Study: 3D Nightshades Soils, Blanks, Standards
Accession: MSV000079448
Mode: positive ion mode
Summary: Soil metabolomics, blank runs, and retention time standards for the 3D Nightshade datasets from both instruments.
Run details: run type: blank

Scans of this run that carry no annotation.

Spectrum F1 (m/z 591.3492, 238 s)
m/z	int (%)
278.189	100
279.192	21
233.131	14
234.134	3

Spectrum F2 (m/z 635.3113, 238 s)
m/z	int (%)
278.188	100
312.120	32
279.192	21
233.130	17
313.123	9
105.071	6
117.069	3
234.132	3

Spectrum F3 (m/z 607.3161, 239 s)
m/z	int (%)
278.189	100
279.191	21
233.131	19
234.133	5
117.070	4
280.195	3

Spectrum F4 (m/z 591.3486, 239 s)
m/z	int (%)
278.189	100
279.192	22
233.131	17
234.134	3

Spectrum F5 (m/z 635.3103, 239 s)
m/z	int (%)
278.189	100
312.121	41
279.191	22
233.129	17
105.069	7
313.127	6
234.134	5

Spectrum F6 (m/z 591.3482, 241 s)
m/z	int (%)
278.189	100
279.191	25
233.131	15
234.134	4
117.070	3

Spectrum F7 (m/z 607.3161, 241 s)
m/z	int (%)
278.188	100
279.190	26
233.129	25
105.072	7
234.132	6
117.070	6
177.108	5
280.193	4
133.085	3
124.081	3

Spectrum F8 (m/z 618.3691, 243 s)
m/z	int (%)
540.002	100
477.992	71
278.189	47
455.984	42
415.976	39
558.012	35
475.991	25
351.955	24
413.975	23
133.085	22

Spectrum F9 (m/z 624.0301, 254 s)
m/z	int (%)
622.030	100
540.006	14
475.995	7
455.985	6
477.987	6
558.016	5
393.965	5
541.011	4
331.951	4
413.974	3

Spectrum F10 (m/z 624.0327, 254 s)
m/z	int (%)
622.030	100
540.006	12
477.986	7
455.989	5
558.013	5
393.968	3

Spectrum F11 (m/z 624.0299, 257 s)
m/z	int (%)
622.027	100
540.005	18
477.985	6
558.015	6
393.970	5
624.030	4
475.996	4
415.971	4
541.005	3
289.943	3

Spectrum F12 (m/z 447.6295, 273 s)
m/z	int (%)
314.084	100
268.095	56
305.079	40
269.100	17
315.088	11
240.068	10
316.082	8
306.076	8
258.078	7
298.070	6

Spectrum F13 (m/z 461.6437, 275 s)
m/z	int (%)
328.099	100
319.094	66
268.094	24
311.104	23
321.090	17
329.100	15
320.103	10
312.092	6
374.088	6
269.096	5

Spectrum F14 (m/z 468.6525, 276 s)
m/z	int (%)
328.099	100
319.094	72
268.094	12
468.652	11
329.100	8
320.096	6

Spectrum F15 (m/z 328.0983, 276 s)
m/z	int (%)
268.094	100
328.098	69
319.093	51
269.098	23
212.105	10
316.078	8
310.069	7
290.107	6
184.109	6
286.109	5

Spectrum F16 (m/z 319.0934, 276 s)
m/z	int (%)
268.094	100
319.092	35
269.097	17
212.104	13
310.071	9
298.071	6
280.061	6
316.082	5
286.103	4
184.109	4

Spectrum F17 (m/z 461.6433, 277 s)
m/z	int (%)
328.099	100
319.093	64
268.092	36
321.090	19
312.088	13
329.100	11
311.102	10
388.106	7
320.099	6
374.088	6

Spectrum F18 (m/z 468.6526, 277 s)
m/z	int (%)
328.099	100
319.094	57
268.096	11
320.095	9
468.651	9
329.103	8
388.104	4
322.100	3
269.098	3
321.092	3

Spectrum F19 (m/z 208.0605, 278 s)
m/z	int (%)
184.113	100
165.113	67
148.084	57
166.097	53

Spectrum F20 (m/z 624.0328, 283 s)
m/z	int (%)
622.029	100
322.103	17
540.006	14
477.987	10
393.969	5
475.987	5
558.014	4
624.034	4
413.976	4
353.951	3

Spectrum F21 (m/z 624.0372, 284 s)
m/z	int (%)
622.029	100
540.006	18
558.016	9
477.983	8
393.968	7
322.106	5
455.987	5
475.996	4

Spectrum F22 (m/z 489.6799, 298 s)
m/z	int (%)
342.117	100
333.112	73
328.101	30
489.679	20
319.096	18
268.096	15
314.085	9
343.119	8
334.113	7
305.080	6

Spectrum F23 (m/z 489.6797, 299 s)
m/z	int (%)
342.117	100
333.112	80
328.101	27
319.096	18
489.679	15
268.096	14
314.085	9
343.118	8
334.113	6
305.080	4

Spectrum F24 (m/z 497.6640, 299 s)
m/z	int (%)
341.098	100
268.096	78
342.099	32
370.073	17
269.098	17
386.067	16
327.080	11
343.097	10
328.082	5
340.101	5

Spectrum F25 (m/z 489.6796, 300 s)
m/z	int (%)
342.117	100
333.112	81
328.101	27
489.678	22
319.095	19
268.096	14
314.085	10
343.117	9
334.113	7
305.079	4

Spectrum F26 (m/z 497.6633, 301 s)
m/z	int (%)
341.097	100
268.096	88
342.098	36
370.072	20
327.080	18
269.098	18
386.068	17
343.096	13
340.100	9
328.081	8

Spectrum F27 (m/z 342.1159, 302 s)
m/z	int (%)
268.095	100
342.115	32
328.098	31
314.083	21
269.098	20
333.112	20
319.097	17
305.079	14
276.089	9
286.107	8

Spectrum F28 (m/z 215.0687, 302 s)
m/z	int (%)
212.105	100
184.111	45
162.091	35
195.059	35
131.929	30

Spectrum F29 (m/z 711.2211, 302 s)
m/z	int (%)
398.089	100
416.099	73
336.118	23
417.104	20
399.090	17
337.119	9
400.096	8
388.068	5
370.056	5
258.078	5

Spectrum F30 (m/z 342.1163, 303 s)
m/z	int (%)
268.095	100
342.114	39
328.098	31
314.086	28
333.110	26
319.095	17
269.099	16
316.083	13
305.080	10
276.088	9

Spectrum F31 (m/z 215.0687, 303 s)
m/z	int (%)
184.110	100
212.104	95
111.118	85
162.087	66
172.038	41
190.080	38

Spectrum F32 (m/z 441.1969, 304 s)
m/z	int (%)
342.116	100
333.111	59
328.099	26
268.095	19
314.086	16
319.095	14
343.118	11
388.102	6
334.112	6
305.076	4

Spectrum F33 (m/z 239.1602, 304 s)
m/z	int (%)
204.064	100
190.046	64
212.103	57
239.160	55
195.054	48
215.067	34
184.110	21

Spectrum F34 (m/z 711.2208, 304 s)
m/z	int (%)
398.088	100
416.100	72
399.095	25
336.118	16
417.103	11
388.069	10
337.121	8
316.086	7
258.082	6
334.088	6

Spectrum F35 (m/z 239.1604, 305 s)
m/z	int (%)
204.062	100
239.161	79
215.069	78
190.045	70
195.057	55
184.114	53
177.050	45
212.102	29

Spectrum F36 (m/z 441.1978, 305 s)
m/z	int (%)
342.116	100
333.111	69
328.100	53
268.093	31
314.085	25
319.096	23
343.117	11
305.079	10
388.109	10
334.112	9

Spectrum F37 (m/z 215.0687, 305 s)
m/z	int (%)
212.106	100
190.085	61
184.112	59
204.058	48
111.117	47

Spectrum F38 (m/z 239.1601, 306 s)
m/z	int (%)
204.062	100
190.046	91
186.052	47
195.062	41
215.066	38
199.054	35

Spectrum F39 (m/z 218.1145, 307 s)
m/z	int (%)
218.115	100
212.104	63
162.090	44
204.060	26
195.053	25
184.113	23
190.121	22
163.092	22

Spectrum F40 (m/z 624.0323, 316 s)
m/z	int (%)
622.029	100
540.005	16
477.988	8
558.014	6
393.966	6
415.972	4
475.989	4
331.949	3
311.950	3
624.036	3

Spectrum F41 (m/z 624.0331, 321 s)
m/z	int (%)
622.029	100
540.004	20
477.989	10
558.007	7
475.997	6
393.969	5
624.030	5
413.976	5
415.969	4
289.944	3

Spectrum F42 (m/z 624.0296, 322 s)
m/z	int (%)
622.030	100
540.005	16
558.019	10
393.974	6
477.991	5
331.954	5
455.987	4
475.993	4
415.968	3
311.943	3

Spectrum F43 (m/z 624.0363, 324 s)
m/z	int (%)
622.029	100
540.007	17
393.969	6
477.989	6
475.993	6
558.014	5
455.988	4
541.007	3
413.980	3

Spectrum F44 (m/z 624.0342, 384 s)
m/z	int (%)
622.028	100
540.007	16
477.989	7
558.020	6
331.950	5
393.968	4
455.984	4
541.012	4
475.990	3
351.958	3

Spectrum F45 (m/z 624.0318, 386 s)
m/z	int (%)
622.029	100
540.005	20
477.983	7
558.010	6
624.035	5
475.988	5
455.986	5
457.988	4
415.965	3

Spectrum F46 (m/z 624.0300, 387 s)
m/z	int (%)
622.029	100
540.004	23
477.986	8
393.967	8
475.993	6
624.034	5
269.939	5
558.022	5
413.971	4
331.953	4
